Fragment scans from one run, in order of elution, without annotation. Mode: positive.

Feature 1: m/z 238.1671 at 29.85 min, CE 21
Low, ≤ 10 %:
149.1308 135.1009 132.1147 59.0268
Mid, 10–50 %:
203.0852 132.0889 131.0859
High, > 50 %:
238.1672

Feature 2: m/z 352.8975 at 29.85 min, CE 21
Mid, 10–50 %:
160.0607 85.9096 75.8858
High, > 50 %:
203.0852

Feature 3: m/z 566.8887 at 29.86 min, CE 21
Mid, 10–50 %:
563.4790 222.8402 148.8599 140.0870 109.9968 107.0243 82.9807
High, > 50 %:
203.0851

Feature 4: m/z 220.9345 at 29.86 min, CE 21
Mid, 10–50 %:
202.0656 120.0982 55.9966
High, > 50 %:
90.9769

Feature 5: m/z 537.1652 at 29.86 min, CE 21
Mid, 10–50 %:
537.1636 115.9760 81.0122 61.0642
High, > 50 %:
203.0850

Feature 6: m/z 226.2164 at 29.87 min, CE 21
Mid, 10–50 %:
154.1589 92.1032 90.9766
High, > 50 %:
226.2144 202.0774

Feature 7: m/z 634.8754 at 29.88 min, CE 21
Mid, 10–50 %:
483.3492 306.2930 235.0713 110.8924 72.9638 72.0402
High, > 50 %:
202.0779

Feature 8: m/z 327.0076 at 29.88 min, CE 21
Mid, 10–50 %:
258.7986 203.0855 83.0647 69.0443 54.9817
High, > 50 %:
202.0779

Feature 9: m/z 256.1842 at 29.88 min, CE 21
Low, ≤ 10 %:
226.1569 214.1053 203.0842 202.0775 193.9817 148.8098 126.9152 126.8937 90.0460 88.9772
Mid, 10–50 %:
194.0094
High, > 50 %:
256.1841

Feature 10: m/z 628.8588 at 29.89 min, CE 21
Mid, 10–50 %:
492.8858 339.8711 272.6964 203.0851 194.1957 158.9639 98.1203 72.9163
High, > 50 %:
202.0780

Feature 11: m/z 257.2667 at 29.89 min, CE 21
Low, ≤ 10 %:
241.0039 116.0353
Mid, 10–50 %:
202.0774
High, > 50 %:
257.2669

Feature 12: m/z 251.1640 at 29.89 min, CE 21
Mid, 10–50 %:
223.0750 192.8027 176.2238 123.9959 54.0059
High, > 50 %:
251.1639 202.0775

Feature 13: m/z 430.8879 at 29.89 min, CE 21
Mid, 10–50 %:
331.3733 331.1880 306.9362 297.9777 98.9842 53.0038
High, > 50 %:
202.0778 158.9640

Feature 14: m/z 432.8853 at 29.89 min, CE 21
Mid, 10–50 %:
432.8839 390.9622 288.7415 203.0860 134.9754 111.9099 68.9174
High, > 50 %:
202.0781

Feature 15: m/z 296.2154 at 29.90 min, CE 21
Low, ≤ 10 %:
203.0844 90.9768 68.9093
Mid, 10–50 %:
207.1857 202.0776 125.1074
High, > 50 %:
296.2154

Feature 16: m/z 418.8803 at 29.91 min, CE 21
Mid, 10–50 %:
418.8803 258.7708 149.0325 86.9368
High, > 50 %:
202.0779

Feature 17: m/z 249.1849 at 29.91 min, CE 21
Mid, 10–50 %:
168.0057 149.8979 141.1825 129.1647
High, > 50 %:
249.1841 202.0776

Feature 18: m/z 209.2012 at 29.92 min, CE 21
Low, ≤ 10 %:
122.9055
High, > 50 %:
209.2012

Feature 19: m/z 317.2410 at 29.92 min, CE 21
Mid, 10–50 %:
109.1180 74.9519 57.0501
High, > 50 %:
102.1278

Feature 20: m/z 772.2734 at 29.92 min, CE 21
Mid, 10–50 %:
335.0136 221.9861 216.1004
High, > 50 %:
772.2733

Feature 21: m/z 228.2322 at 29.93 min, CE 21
Low, ≤ 10 %:
150.0239 108.3711 104.6800 91.8083 88.2651 79.2817 69.9765 61.1600 55.1934 50.7778
High, > 50 %:
228.2321

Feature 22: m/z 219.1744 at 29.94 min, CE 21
Low, ≤ 10 %:
177.0898 176.1428 109.1113 98.0172 91.9489 79.9387
High, > 50 %:
219.1742

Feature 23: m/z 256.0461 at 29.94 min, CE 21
Low, ≤ 10 %:
137.1376 103.8624
Mid, 10–50 %:
194.0095
High, > 50 %:
256.0457

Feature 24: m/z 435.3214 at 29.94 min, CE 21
Low, ≤ 10 %:
260.0358 174.1415
Mid, 10–50 %:
333.9988
High, > 50 %:
203.0855

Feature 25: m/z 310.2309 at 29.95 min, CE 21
Mid, 10–50 %:
207.1859 200.8307 157.1268 76.0906 74.0144
High, > 50 %:
310.2314

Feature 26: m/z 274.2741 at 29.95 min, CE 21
Mid, 10–50 %:
73.7122 70.0655 51.1688
High, > 50 %:
274.2741

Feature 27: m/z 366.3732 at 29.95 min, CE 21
Mid, 10–50 %:
188.9764 59.9981 55.9568
High, > 50 %:
366.3728

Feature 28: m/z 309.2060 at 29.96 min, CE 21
Mid, 10–50 %:
126.0020 98.0253
High, > 50 %:
309.2053 221.1169

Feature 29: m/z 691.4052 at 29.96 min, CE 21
Mid, 10–50 %:
492.2200 490.6908 363.7595 75.0724
High, > 50 %:
203.0855

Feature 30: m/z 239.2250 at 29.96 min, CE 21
Mid, 10–50 %:
135.0865 81.9805 61.0318 51.0482
High, > 50 %:
102.1277

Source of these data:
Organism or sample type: Homo sapiens; human cytomegalovirus
MS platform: Thermo Orbitrap Exploris 240
Preparation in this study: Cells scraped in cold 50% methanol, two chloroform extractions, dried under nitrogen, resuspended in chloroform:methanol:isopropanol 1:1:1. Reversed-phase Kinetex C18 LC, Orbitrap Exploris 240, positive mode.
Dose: 100 ug/mL
Strain: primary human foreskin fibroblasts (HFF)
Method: positive mode, reversed phase C18
Treatment: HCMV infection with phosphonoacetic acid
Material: cultured primary fibroblast cells
Time: 72 hours post infection
Project: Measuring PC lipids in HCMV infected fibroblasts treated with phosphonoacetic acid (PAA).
